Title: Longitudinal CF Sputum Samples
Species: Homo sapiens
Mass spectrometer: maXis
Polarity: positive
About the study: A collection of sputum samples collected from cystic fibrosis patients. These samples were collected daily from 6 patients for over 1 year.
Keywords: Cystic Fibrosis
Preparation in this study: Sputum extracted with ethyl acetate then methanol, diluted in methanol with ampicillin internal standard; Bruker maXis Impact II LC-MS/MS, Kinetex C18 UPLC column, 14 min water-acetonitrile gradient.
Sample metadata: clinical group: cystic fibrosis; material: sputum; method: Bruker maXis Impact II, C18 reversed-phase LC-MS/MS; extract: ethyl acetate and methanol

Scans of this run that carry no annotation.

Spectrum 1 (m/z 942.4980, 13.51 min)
m/z;norm. int.
204.0908;44
225.1559;30
292.1019;28
359.1655;33
360.1873;25
366.1348;100
367.1439;54
520.5037;77
521.5112;27
551.2100;24
637.2516;29
657.2379;53
658.2559;27
762.0123;30
772.6826;27
811.0916;30
812.9886;30
813.5512;23
833.6669;25
837.8603;30
859.7585;28
890.6934;27
893.2805;31
918.0542;40
930.2660;26
938.8015;25
940.5773;28
942.5068;67

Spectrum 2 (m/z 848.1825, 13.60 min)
m/z;norm. int.
86.1005;10
110.0734;26
120.0800;9
129.1043;19
185.1591;12
210.9676;9
217.1425;8
234.1270;10
246.1327;8
274.2000;9
275.1839;9
282.2794;9
323.1861;13
355.2346;12
381.1553;13
395.7697;8
506.1636;8
515.8983;12
524.7098;9
590.8326;9
609.3337;8
660.2985;8
680.3184;13
684.9678;8
808.0014;100
815.0392;8
831.5648;8
845.3970;10

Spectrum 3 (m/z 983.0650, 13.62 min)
m/z;norm. int.
134.1504;5
207.0293;5
218.1412;5
343.9588;5
378.9838;6
474.9813;5
512.5154;6
529.8496;7
538.7853;11
544.8024;7
633.3452;5
649.0493;7
696.5140;7
708.5826;5
721.3003;5
722.7452;5
725.0778;8
734.0131;5
746.6054;6
778.4164;5
833.3381;6
869.7066;5
887.7161;6
922.0143;100
923.0207;15
924.0274;5
944.0200;5
981.1088;11

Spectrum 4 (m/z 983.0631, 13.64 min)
m/z;norm. int.
147.0771;6
152.0557;7
195.0926;6
352.0825;5
355.0791;5
379.0369;6
381.3535;5
401.8758;5
509.1363;5
603.5298;6
640.6445;8
642.7894;5
689.8707;5
706.3215;5
743.1160;6
744.2828;7
775.7253;6
826.0214;10
847.4906;5
853.7997;5
875.4880;6
886.2469;5
907.7232;5
914.5329;5
922.0119;100
923.0095;33
924.0188;8
939.2460;5
